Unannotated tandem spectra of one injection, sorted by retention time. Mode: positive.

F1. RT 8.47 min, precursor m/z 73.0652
- 53.3704	6
- 54.0361	5
- 54.1255	6
- 55.0550	7
- 56.0502	14
- 73.0653	100

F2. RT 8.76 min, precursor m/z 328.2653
- 71.0859	1
- 75.0265	100
- 76.0260	4
- 76.0298	1
- 81.0704	1
- 93.0368	33
- 94.0364	1
- 95.0859	2
- 98.9843	34
- 107.0853	1
- 109.1017	1
- 114.0917	1
- 117.0729	21
- 145.1009	1
- 223.1123	4
- 224.1150	1
- 251.1788	4
- 255.1741	1
- 265.1572	3
- 269.1887	12
- 275.2001	2
- 281.1530	7
- 282.1557	6
- 283.1677	4
- 286.2185	11
- 287.2218	1
- 299.1625	11
- 300.1662	6
- 304.2289	17
- 305.2328	3
- 311.1971	7

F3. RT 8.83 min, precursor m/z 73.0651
- 63.7906	18
- 73.0653	100

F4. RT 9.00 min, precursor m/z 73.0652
- 51.9016	12
- 53.1058	9
- 56.0435	12
- 60.2633	11
- 62.6518	11
- 73.0653	100

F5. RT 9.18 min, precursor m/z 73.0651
- 53.4167	10
- 56.0501	10
- 60.3949	7
- 61.4464	8
- 73.0651	100

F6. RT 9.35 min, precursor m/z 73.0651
- 60.2641	20
- 60.3904	16
- 61.9429	17
- 64.6261	19
- 69.3548	17
- 73.0652	100

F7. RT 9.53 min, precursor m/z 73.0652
- 55.8465	9
- 56.0500	15
- 66.1500	10
- 70.2375	10
- 73.0654	100

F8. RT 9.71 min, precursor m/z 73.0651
- 50.8527	9
- 53.4171	13
- 56.0501	11
- 60.2649	13
- 60.9869	9
- 73.0653	100

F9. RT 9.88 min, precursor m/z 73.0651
- 56.0500	22
- 58.6692	13
- 73.0653	100

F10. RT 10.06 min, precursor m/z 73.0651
- 50.6093	12
- 69.2799	13
- 73.0653	100

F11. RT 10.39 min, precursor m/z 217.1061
- 55.0548	5
- 57.9782	5
- 69.0337	5
- 69.0703	38
- 72.9970	4
- 83.0496	11
- 85.0652	7
- 107.0854	6
- 111.0438	41
- 111.1168	28
- 129.0544	6
- 155.0698	80
- 173.0805	85
- 217.1049	100

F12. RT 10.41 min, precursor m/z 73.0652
- 52.4710	20
- 58.5400	23
- 64.0630	21
- 73.0651	100

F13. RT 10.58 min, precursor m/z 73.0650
- 51.4974	18
- 55.8869	15
- 70.1989	16
- 73.0651	100

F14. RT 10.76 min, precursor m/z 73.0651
- 58.6676	37
- 66.7577	34
- 73.0651	100

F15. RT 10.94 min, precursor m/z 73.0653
- 50.6375	20
- 69.5481	18
- 69.8073	18
- 71.5417	21
- 73.0652	100

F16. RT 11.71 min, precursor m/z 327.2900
- 57.0705	2
- 67.0548	2
- 69.0703	3
- 71.0860	3
- 72.9202	2
- 75.0266	100
- 81.0704	9
- 83.0858	4
- 90.0233	2
- 93.0369	33
- 95.0857	4
- 97.1014	2
- 98.9844	26
- 100.9426	2
- 109.1012	4
- 109.8623	2
- 111.0804	2
- 117.0728	27
- 121.9251	2
- 123.1166	2
- 135.8933	2
- 188.8613	2
- 251.0020	2
- 253.2512	2
- 274.1082	2
- 280.9493	2
- 286.2196	12
- 291.6844	2
- 304.2299	30
- 309.8861	2
- 312.8088	2

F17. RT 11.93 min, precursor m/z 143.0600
- 69.0452	43
- 75.0266	9
- 82.9380	3
- 143.0630	100

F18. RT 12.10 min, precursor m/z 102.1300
- 56.0779	3
- 58.0658	13
- 67.0726	2
- 74.0971	6
- 102.1279	100

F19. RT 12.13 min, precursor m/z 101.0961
- 59.0609	100
- 74.0969	33
- 81.0249	19

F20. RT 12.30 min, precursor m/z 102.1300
- 58.0657	7
- 74.0967	16
- 76.1106	3
- 102.1278	100

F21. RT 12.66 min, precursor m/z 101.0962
- 58.0659	45
- 59.0610	100
- 68.0463	42
- 74.0971	75

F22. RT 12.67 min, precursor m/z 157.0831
- 58.1316	4
- 60.2628	5
- 60.4823	4
- 90.0224	6
- 102.0914	7
- 113.3241	5
- 157.0833	100

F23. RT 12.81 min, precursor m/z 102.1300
- 53.9049	2
- 54.8971	2
- 58.0658	5
- 74.0970	16
- 102.1278	100

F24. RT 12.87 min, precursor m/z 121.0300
- 59.5071	5
- 65.0392	12
- 65.8197	5
- 66.0076	6
- 69.3675	5
- 81.5145	6
- 87.5248	5
- 112.5375	7
- 121.0282	100

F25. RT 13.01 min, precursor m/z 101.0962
- 58.0656	23
- 59.0609	100
- 74.0969	40
- 90.0241	20

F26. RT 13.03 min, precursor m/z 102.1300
- 58.0657	3
- 63.9111	2
- 74.0969	13
- 84.0423	2
- 102.1279	100

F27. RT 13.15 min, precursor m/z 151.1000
- 73.0653	100
- 89.0599	63
- 117.0908	12
- 135.1014	39

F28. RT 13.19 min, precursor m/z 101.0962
- 58.0656	24
- 59.0609	100
- 74.0968	36

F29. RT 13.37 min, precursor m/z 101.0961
- 56.1079	12
- 59.0610	100
- 79.8450	17

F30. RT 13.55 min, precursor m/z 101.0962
- 58.0658	7
- 59.0610	100
- 63.9561	2
- 74.0968	7

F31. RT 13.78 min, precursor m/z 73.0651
- 50.6391	19
- 56.0499	43
- 60.2640	25
- 65.1495	21
- 69.4949	25
- 73.0650	100

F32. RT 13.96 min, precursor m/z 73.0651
- 50.0608	15
- 52.5331	17
- 59.6875	17
- 73.0652	100

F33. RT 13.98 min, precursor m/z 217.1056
- 69.0705	25
- 80.9480	3
- 83.0495	7
- 89.0596	4
- 95.0262	3
- 101.0599	5
- 111.0442	20
- 111.1166	5
- 155.0698	34
- 173.0803	38
- 217.1044	100

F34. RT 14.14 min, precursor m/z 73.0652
- 50.1378	29
- 51.4981	31
- 51.6379	35
- 52.6877	31
- 55.8127	40
- 63.9669	42
- 73.0652	100

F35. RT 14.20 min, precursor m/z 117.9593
- 58.0656	59
- 59.0497	99
- 72.0813	48
- 72.9190	35
- 73.0651	48
- 76.9333	87
- 89.0600	70
- 91.0544	100
- 100.1123	72
- 115.9644	36

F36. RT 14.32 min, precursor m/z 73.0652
- 51.7055	9
- 55.0548	17
- 56.0502	14
- 60.6983	9
- 66.1545	10
- 70.3049	10
- 73.0653	100

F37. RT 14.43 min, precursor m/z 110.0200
- 56.9654	1
- 69.0705	2
- 70.0131	1
- 71.9408	1
- 72.9376	21
- 77.9992	10
- 79.0182	3
- 87.0043	100
- 88.0045	14
- 89.0023	2
- 90.9479	9
- 96.0095	12
- 97.0097	7
- 98.0075	1

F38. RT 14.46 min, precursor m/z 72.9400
- 60.4683	100
- 66.9956	87

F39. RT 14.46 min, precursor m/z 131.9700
- 60.0450	1
- 72.9376	100
- 73.0652	4
- 73.9380	2
- 78.9992	4
- 79.9970	2
- 87.0043	2
- 88.0045	74
- 89.0022	27
- 90.9479	24
- 97.0096	37
- 98.0073	12
- 98.9612	4
- 100.0143	3
- 100.9566	2
- 106.0148	2
- 113.9636	79
- 114.9662	3
- 115.9639	64
- 116.9726	3
- 117.9594	25
- 118.9672	1
- 131.9739	8

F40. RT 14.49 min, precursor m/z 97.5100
- 56.9653	51
- 63.9257	47
- 71.9167	43
- 72.9375	63
- 76.9508	41
- 77.9655	38
- 87.0045	100
- 90.0229	67

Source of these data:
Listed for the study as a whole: Bacteria, Fungi
Acquired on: Q Exactive Plus
Material: building material coupon swab
Setting: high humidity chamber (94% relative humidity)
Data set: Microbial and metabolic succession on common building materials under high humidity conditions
